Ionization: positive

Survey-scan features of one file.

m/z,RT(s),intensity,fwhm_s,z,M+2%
566.080,251,2.4e4,1,-,-
568.932,251,6.0e4,2,-,-
574.791,251,5.7e4,2,-,-
575.082,251,5.6e4,2,-,-
569.352,251,5.4e4,2,-,-
779.086,251,4.5e4,2,-,-
788.885,251,4.5e4,2,-,-
567.935,251,4.4e4,2,-,-
575.499,251,4.0e4,3,-,-
659.917,251,4.0e4,2,3,-
797.689,251,4.0e4,2,1,-
666.921,251,3.7e4,2,3,-
576.483,251,3.6e4,2,-,-
571.933,251,3.6e4,2,-,-
664.242,251,3.5e4,2,-,-
796.694,251,3.3e4,2,-,-
788.292,251,3.2e4,2,-,-
569.206,251,3.2e4,2,-,-
571.788,251,3.1e4,2,-,-
980.357,251,3.1e4,2,2,-
657.569,251,3.1e4,2,-,-
566.205,251,3.0e4,2,-,-
566.347,251,2.9e4,2,-,-
980.603,251,2.9e4,2,-,-
789.287,251,2.8e4,2,-,-
565.930,251,2.7e4,2,-,-
790.081,251,2.7e4,1,-,-
660.912,251,2.7e4,2,-,-
991.612,251,2.5e4,2,-,-
578.483,251,2.5e4,1,-,-
578.629,251,2.3e4,2,-,-
671.596,251,2.3e4,2,-,-
981.842,251,2.3e4,2,-,-
566.919,251,2.2e4,2,-,-
675.095,252,5.7e4,3,2,-
581.219,252,5.7e4,2,1,-
574.784,252,5.6e4,2,-,-
581.791,252,5.4e4,2,-,-
668.577,252,4.9e4,3,3,-
668.743,252,4.6e4,2,2,-
674.255,252,4.4e4,2,3,-
581.505,252,4.4e4,2,-,-
582.789,252,4.3e4,3,1,-
578.785,252,4.2e4,2,-,-
581.086,252,4.0e4,2,-,-
796.898,252,3.8e4,2,-,-
797.887,252,3.7e4,2,1,-
579.633,252,3.6e4,2,-,-
576.355,252,3.5e4,2,-,-
580.655,252,3.5e4,2,-,-
806.496,252,3.0e4,2,-,-
580.940,252,3.0e4,2,-,-
797.494,252,3.0e4,2,-,-
805.502,252,2.9e4,2,-,-
674.097,252,2.7e4,2,3,-
664.091,252,2.7e4,2,-,-
666.752,252,2.7e4,2,-,-
992.608,252,2.6e4,1,-,-
672.245,252,2.6e4,2,-,-
578.086,252,2.5e4,2,-,-
574.084,252,2.5e4,2,-,-
991.365,252,2.4e4,2,-,-
679.099,252,2.4e4,2,-,-
806.895,252,2.4e4,2,-,-
678.918,252,2.4e4,3,2,-
805.903,252,2.3e4,2,-,-
992.851,252,2.3e4,2,-,-
572.083,252,2.1e4,1,-,-
585.484,252,2.1e4,2,-,-
583.332,252,1.7e4,2,-,-
583.484,252,1.7e4,2,-,-
587.797,252,5.6e4,2,-,-
588.217,252,5.1e4,2,-,-
586.946,252,4.8e4,2,-,-
675.912,252,4.6e4,2,-,-
682.430,252,4.6e4,3,3,-
682.259,252,4.3e4,2,3,-
683.245,252,4.2e4,2,2,-
575.924,252,4.2e4,3,-,-
681.766,252,4.1e4,2,-,-
582.634,252,4.0e4,2,-,-
588.930,252,3.7e4,2,-,-
588.791,252,3.7e4,2,-,-
587.945,252,3.5e4,2,-,-
588.506,252,3.5e4,2,-,-
587.092,252,3.4e4,2,-,-
580.517,252,3.4e4,2,-,-
806.697,252,3.3e4,2,-,-
683.414,252,3.3e4,2,-,-
690.751,252,3.2e4,3,-,-
814.510,252,3.1e4,2,-,-
593.245,252,3.0e4,3,-,-
579.484,252,2.8e4,2,-,-
805.705,252,2.8e4,2,-,-
585.214,252,2.7e4,2,-,-
815.298,252,2.6e4,1,-,-
576.207,252,2.6e4,2,-,-
585.072,252,2.5e4,2,-,-
679.749,252,2.5e4,2,-,-
806.298,252,2.4e4,2,-,-
584.941,252,2.2e4,2,-,-
572.352,252,2.2e4,2,-,-
585.931,252,2.2e4,2,-,-
814.706,252,1.8e4,2,-,-
681.447,252,1.6e4,1,-,-
589.486,252,1.5e4,2,-,-
587.510,252,5.6e4,2,-,-
588.364,252,5.0e4,2,-,-
682.420,252,4.6e4,2,3,-
594.796,252,4.4e4,2,-,-
689.923,252,4.3e4,3,1,-
681.597,252,4.3e4,2,2,-
683.254,252,4.1e4,2,3,-
689.754,252,4.1e4,2,-,-
689.107,252,4.0e4,2,2,-
594.096,252,3.9e4,1,-,-
690.759,252,3.4e4,2,-,-
593.098,252,3.4e4,2,-,-
593.658,252,3.3e4,2,-,-
690.103,252,3.2e4,2,-,-
586.797,252,3.2e4,2,-,-
597.797,252,3.1e4,2,-,-
600.376,252,2.9e4,2,-,-
676.241,252,2.8e4,3,2,-
688.932,252,2.7e4,2,3,-
588.649,252,2.6e4,2,-,-
590.795,252,2.5e4,2,-,-
597.644,252,2.5e4,2,-,-
596.948,252,2.4e4,2,-,-
690.264,252,2.2e4,2,3,-
595.223,252,2.2e4,3,-,-
600.517,252,2.0e4,2,-,-
832.123,252,2.0e4,2,-,-
823.115,252,1.9e4,2,-,-
824.104,252,1.9e4,2,-,-
814.305,252,1.9e4,2,-,-
597.492,252,1.5e4,2,-,-
593.796,253,6.0e4,2,-,-
600.097,253,5.0e4,2,-,-
600.798,253,4.7e4,3,-,-
600.949,253,4.4e4,2,-,-
594.647,253,4.3e4,2,-,-
606.377,253,3.2e4,3,-,-
587.372,253,3.1e4,2,-,-
697.099,253,3.1e4,2,3,-
600.656,253,3.0e4,2,-,-
601.078,253,2.8e4,3,-,-
824.305,253,2.7e4,2,-,-
601.647,253,2.7e4,2,-,-
599.524,253,2.5e4,2,-,-
697.926,253,2.4e4,2,-,-
607.371,253,2.4e4,2,-,-
823.317,253,2.4e4,2,-,-
599.668,253,2.3e4,2,-,-
593.396,253,2.2e4,2,-,-
603.942,253,2.2e4,3,-,-
696.930,253,2.2e4,2,2,-
592.947,253,2.1e4,2,-,-
601.497,253,2.1e4,2,-,-
833.109,253,2.0e4,2,-,-
601.793,253,1.9e4,2,-,-
598.492,253,1.8e4,2,-,-
705.428,253,1.7e4,2,-,-
603.645,253,1.7e4,2,-,-
831.920,253,1.5e4,3,-,-
604.647,253,1.5e4,1,-,-
705.598,253,1.4e4,2,-,-
609.956,253,1.3e4,2,-,-
696.111,253,1.3e4,2,-,-
700.929,253,1.2e4,1,-,-
600.232,253,4.1e4,2,-,-
606.521,253,3.8e4,2,-,-
612.811,253,3.8e4,2,1,-
607.231,253,3.8e4,2,-,-
606.664,253,3.6e4,2,-,-
612.961,253,3.3e4,2,-,-
704.611,253,3.0e4,2,-,-
605.812,253,2.9e4,2,-,-
607.089,253,2.9e4,2,-,-
613.378,253,2.8e4,2,-,-
613.519,253,2.7e4,2,-,-
606.805,253,2.5e4,2,-,-
704.433,253,2.5e4,2,3,-
703.611,253,2.4e4,2,2,-
612.110,253,2.3e4,2,1,-
607.649,253,2.3e4,2,-,-
711.944,253,2.3e4,2,-,-
605.956,253,2.3e4,2,-,-
705.265,253,2.3e4,2,-,-
605.674,253,2.2e4,2,-,-
601.220,253,2.1e4,1,-,-
613.657,253,2.0e4,2,-,-
603.953,253,2.0e4,2,-,-
607.801,253,2.0e4,2,-,-
703.777,253,2.0e4,2,2,-
606.235,253,1.9e4,2,-,-
711.117,253,1.8e4,2,-,-
841.916,253,1.8e4,2,-,-
712.771,253,1.6e4,2,-,-
606.106,253,1.6e4,2,-,-
616.653,253,1.6e4,2,-,-
619.532,253,1.6e4,2,-,-
607.515,253,1.5e4,2,-,-
696.766,253,1.5e4,2,-,-
710.946,253,1.5e4,2,3,-
614.226,253,1.3e4,2,-,-
712.279,253,1.2e4,2,-,-
612.669,253,3.3e4,2,-,-
619.662,253,2.7e4,2,-,-
619.809,253,2.5e4,2,-,-
611.959,253,2.4e4,2,-,-
612.527,253,2.3e4,2,-,-
711.772,253,2.2e4,2,3,-
719.282,253,2.0e4,2,-,-
613.944,253,1.8e4,2,-,-
612.258,253,1.7e4,2,-,-
615.960,253,1.6e4,2,-,-
726.619,253,1.4e4,3,-,-
614.083,253,1.4e4,1,-,-
719.443,253,1.3e4,2,-,-
718.447,253,1.2e4,2,-,-
618.537,253,1.2e4,1,-,-
850.721,253,1.1e4,2,-,-
849.729,253,9.9e3,1,-,-
618.115,253,9.4e3,1,-,-
618.962,254,3.1e4,3,-,-
619.106,254,2.7e4,2,-,-
624.544,254,1.6e4,2,-,-
625.814,254,1.5e4,2,-,-
625.114,254,1.5e4,2,-,-
618.261,254,1.4e4,2,-,-
626.245,254,1.4e4,1,-,-
726.446,254,1.3e4,2,-,-
622.813,254,1.3e4,2,-,-
624.684,254,1.3e4,2,-,-
625.671,254,1.2e4,2,-,-
727.445,254,1.2e4,2,-,-
718.283,254,1.1e4,2,3,-
626.655,254,1.1e4,2,-,-
628.662,254,1.1e4,2,-,-
720.112,254,1.1e4,2,-,-
625.392,254,2.2e4,2,-,-
631.540,254,2.1e4,2,-,-
631.684,254,1.9e4,2,-,-
625.538,254,1.8e4,3,-,-
625.251,254,1.7e4,2,-,-
632.385,254,1.7e4,2,-,-
113.963,254,1.6e4,79,-,-
630.974,254,1.4e4,3,-,-
733.785,254,1.3e4,2,-,-
624.969,254,1.2e4,2,-,-
725.628,254,1.1e4,1,-,-
631.965,254,1.1e4,2,-,-
733.951,254,1.0e4,2,-,-
637.685,254,9.5e3,2,-,-
733.131,254,9.4e3,2,-,-
868.334,254,8.8e3,1,-,-
635.664,254,7.6e3,2,-,-
740.462,254,6.7e3,2,-,-
637.974,254,1.6e4,2,-,-
637.827,254,1.5e4,2,-,-
632.105,254,1.4e4,2,-,-
631.118,254,1.1e4,2,-,-
637.271,254,9.0e3,2,-,-
644.396,254,8.8e3,2,-,-
644.971,254,7.9e3,1,-,-
645.675,254,6.4e3,1,-,-
566.602,254,5.8e3,2,-,-
644.121,254,8.5e3,2,-,-
236.999,255,5.5e3,10,-,-
656.838,255,5.3e3,2,-,-
455.289,255,1.3e4,2,1,-
479.142,256,3.1e4,3,1,102
470.137,257,6.1e3,2,-,-
472.135,257,5.1e3,2,-,-
429.239,257,7.9e3,2,-,-
202.216,258,1.0e4,2,-,-
290.074,258,9.7e3,4,-,-
398.343,258,6.9e3,2,-,-
929.041,258,6.9e3,3,-,-
851.791,258,5.4e3,3,-,-
353.227,259,8.5e3,3,-,-
758.565,259,5.1e3,5,-,-
261.110,259,4.7e4,3,-,-
279.096,259,8.1e3,4,-,-
177.951,259,5.1e3,11,-,-
199.183,261,2.7e4,3,1,-
279.092,261,8.1e3,10,-,-
558.363,262,4.0e4,2,1,5
738.436,262,5.7e3,3,-,-
412.285,263,3.8e4,2,1,-
430.294,263,2.7e4,2,1,-
252.636,263,2.0e4,3,2,-
504.261,263,1.3e4,3,1,-
488.294,263,1.1e4,2,1,-
414.297,264,6.3e3,3,-,-
246.151,265,1.8e4,4,-,-
237.002,267,5.6e3,6,-,-
231.910,270,6.6e3,4,-,-
298.044,271,4.3e4,2,-,-
241.981,271,2.5e4,2,-,-
188.919,271,1.3e4,1,-,-
231.907,271,8.4e3,10,-,-
280.095,271,8.2e3,2,-,-
273.956,271,6.6e3,5,-,-
557.219,274,9.8e3,2,1,-
272.933,274,7.6e3,10,-,-
272.936,275,7.9e3,1,-,-
287.173,276,8.8e3,2,1,-
160.987,277,8.3e3,106,-,-
272.933,277,9.0e3,24,-,-
367.136,278,7.5e3,2,-,-
250.177,278,1.6e4,6,-,-
255.945,278,1.2e4,26,-,-
143.996,279,2.9e4,107,-,-
279.092,280,1.1e4,28,-,-
301.074,280,5.2e3,62,-,-
128.019,281,9.8e3,123,-,-
231.907,282,7.7e3,17,-,-
271.188,282,1.2e4,3,-,-
225.198,283,4.2e4,2,-,-
247.176,283,5.2e3,3,-,-
223.063,283,1.4e4,2,1,-
325.027,283,7.0e3,2,-,-
292.150,284,1.9e4,3,1,-
156.041,285,1.1e4,124,-,-
165.046,286,7.2e3,107,-,-
236.999,286,6.4e3,15,-,-
208.943,287,7.3e3,102,-,-
260.166,287,5.1e3,3,-,-
369.105,288,1.0e4,3,1,-
355.263,290,3.2e4,2,1,4
373.272,290,1.1e4,3,1,-
353.157,290,8.8e3,3,-,-
356.263,290,6.7e3,3,-,-
255.942,290,1.1e4,2,-,-
309.131,292,2.6e4,3,1,-
365.278,292,5.8e3,3,-,-
475.241,292,5.5e3,2,-,-
142.976,293,3.6e4,125,-,-
126.991,293,5.3e3,38,-,-
130.967,293,2.9e4,105,-,-
128.951,294,1.4e4,124,-,-
414.299,294,5.0e4,2,1,4
299.182,294,3.6e4,3,1,-
472.300,294,5.9e3,3,-,-
488.267,295,7.4e3,3,1,-
230.246,295,4.7e4,2,1,-
231.907,297,7.5e3,4,-,-
344.217,298,5.3e3,3,-,-
288.291,299,9.1e3,6,1,-
385.305,299,6.1e3,2,-,-
245.077,299,5.9e3,4,-,-
298.044,301,4.0e4,2,-,-
241.980,301,2.2e4,2,-,-
198.940,301,1.5e4,34,1,18
188.919,301,1.4e4,1,-,-
101.950,301,1.3e4,2,-,-
318.880,301,1.2e4,1,-,-
151.035,301,9.4e3,105,-,-
231.908,301,8.5e3,10,-,-
414.299,301,4.5e4,3,1,-
158.961,301,1.1e4,117,-,-
488.266,301,7.5e3,3,-,-
432.309,301,6.1e3,3,1,-
255.945,301,1.3e4,22,-,-
472.300,301,6.0e3,3,-,-
272.257,302,8.5e3,3,-,-
237.002,302,5.4e3,2,-,-
272.933,303,8.6e3,3,-,-
139.018,303,5.9e3,122,-,-
200.237,304,6.0e4,3,1,-
123.040,304,1.2e4,124,-,-
97.992,304,4.4e4,108,-,-
110.008,305,1.7e4,107,-,-
218.151,305,6.0e3,76,-,-
288.291,305,3.6e4,3,1,-
443.234,305,7.5e3,3,-,-
134.117,306,5.9e3,122,-,-
215.158,306,4.7e4,3,1,-
318.106,306,1.3e4,3,1,48
391.193,306,8.6e3,2,-,-
491.229,307,5.7e4,2,1,55
535.203,307,2.4e4,3,1,107
185.114,308,8.4e3,104,-,-
236.999,308,6.1e3,9,-,-
272.933,308,8.5e3,11,-,-
254.249,308,2.0e4,2,1,-
214.252,309,2.2e4,3,-,-
348.991,310,7.9e3,3,-,-
350.986,310,7.5e3,4,-,-
126.992,310,5.3e3,10,-,-
82.014,311,6.1e3,123,-,-
256.299,311,8.5e3,3,-,-
230.246,313,3.2e4,2,1,-
344.279,313,1.1e4,2,-,-
255.942,314,1.1e4,3,-,-
237.002,316,5.8e3,4,-,-
238.216,316,5.6e3,3,-,-
279.092,317,8.4e3,19,-,-
